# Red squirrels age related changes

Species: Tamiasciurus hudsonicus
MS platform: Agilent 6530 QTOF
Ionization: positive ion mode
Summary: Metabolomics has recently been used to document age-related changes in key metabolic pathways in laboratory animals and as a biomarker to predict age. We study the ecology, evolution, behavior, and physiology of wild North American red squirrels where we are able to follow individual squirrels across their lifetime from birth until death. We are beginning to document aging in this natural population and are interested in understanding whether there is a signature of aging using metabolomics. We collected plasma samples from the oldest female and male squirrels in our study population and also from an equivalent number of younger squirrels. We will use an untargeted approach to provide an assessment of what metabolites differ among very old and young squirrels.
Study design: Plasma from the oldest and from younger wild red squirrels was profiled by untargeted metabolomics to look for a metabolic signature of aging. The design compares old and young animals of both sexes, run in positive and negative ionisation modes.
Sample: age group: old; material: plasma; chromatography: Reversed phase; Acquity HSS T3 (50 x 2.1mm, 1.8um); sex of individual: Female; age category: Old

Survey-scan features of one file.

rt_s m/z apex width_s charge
1366 834.981 1.1e5 3 1
1366 856.978 8.9e4 4 1
1366 670.704 5.7e4 3 1
1366 572.608 5.3e4 2 1
1366 704.767 5.0e4 3 1
1366 846.964 4.6e4 10 1
1366 868.961 3.9e4 10 1
1366 337.272 3.5e4 3 1
1366 660.712 2.7e4 4 1
1366 650.724 1.5e5 3 1
1366 648.708 8.4e4 5 1
1366 672.719 6.6e4 3 1
1366 680.752 5.1e4 4 1
1366 686.734 4.1e4 5 1
1366 702.755 3.9e4 3 1
1366 708.769 2.9e4 4 1
1367 734.814 2.9e4 3 -
1368 872.982 6.1e4 9 1
1368 854.960 5.6e4 9 1
1368 832.957 4.6e4 10 1
1369 273.328 9.3e4 3 1
1369 666.756 3.4e4 3 1
1370 694.774 7.0e4 3 1
1370 652.705 3.9e4 3 -
1370 716.772 3.2e4 3 -
1370 802.897 2.6e4 3 1
1371 538.604 1.3e5 5 1
1371 893.007 2.7e4 6 1
1371 674.735 7.4e4 5 1
1372 888.988 4.7e4 9 1
1373 678.768 2.4e5 3 1
1373 732.809 1.1e5 3 1
1373 510.591 9.6e4 3 1
1373 822.970 8.8e4 5 1
1373 700.764 8.0e4 3 1
1373 844.962 7.9e4 5 1
1373 814.937 7.8e4 3 1
1373 830.943 7.0e4 5 -
1373 852.947 4.9e4 9 -
1373 891.001 4.7e4 10 1
1373 876.999 4.2e4 4 -
1373 810.903 3.8e4 3 1
1373 904.995 3.4e4 9 1
1373 896.993 3.3e4 9 1
1373 532.585 3.0e4 3 1
1373 907.009 3.0e4 7 1
1373 395.354 3.0e4 3 1
1373 912.999 2.7e4 10 -
1373 812.917 4.9e4 3 -
1373 788.904 4.5e4 5 1
1373 660.711 3.7e4 3 1
1373 899.003 2.7e4 5 1
1375 836.603 4.3e5 3 1
1375 858.585 1.9e5 7 1
1376 690.472 5.7e4 4 1
1376 786.530 4.5e4 5 1
1377 828.541 1.4e5 6 1
1377 874.581 8.1e4 14 1
1377 830.554 7.8e4 7 1
1377 850.540 6.5e4 4 1
1377 848.592 3.9e4 6 1
1377 888.567 3.6e4 10 1
1378 872.568 6.6e4 9 1
1378 815.563 5.5e4 4 -
1378 870.564 4.6e4 10 1
1378 896.564 4.5e4 10 1
1378 890.579 4.0e4 10 1
1378 846.562 3.2e4 9 1
1378 894.553 2.8e4 9 1
1378 912.564 2.6e4 9 1
1378 856.570 2.2e5 4 1
1378 806.556 9.2e4 4 1
1378 854.554 7.4e4 9 1
1378 879.559 4.5e4 4 -
1378 380.211 3.0e4 4 1
1379 812.544 3.5e5 7 1
1379 552.404 7.3e4 3 1
1381 860.591 6.5e4 11 1
1381 882.578 3.9e4 8 1
1381 714.470 3.8e4 6 1
1381 716.484 3.0e4 4 1
1381 832.567 6.2e4 10 1
1382 862.603 2.9e4 6 1
1383 790.561 3.9e5 5 1
1384 872.588 5.5e4 10 1
1385 850.615 8.3e4 8 1
1385 788.546 7.3e5 5 1
1385 810.528 1.8e5 5 1
1386 413.749 2.8e4 5 2
1387 816.574 1.6e5 11 1
1388 820.571 3.0e4 5 -
1389 814.561 3.9e5 5 1
1389 836.548 1.2e5 9 1
1390 393.299 2.3e5 3 1
1390 371.317 9.7e4 3 1
1390 763.607 3.3e4 2 1
1390 319.264 5.3e4 3 1
1391 856.570 2.7e5 8 1
1391 878.553 9.1e4 5 1
1391 804.570 2.6e4 8 1
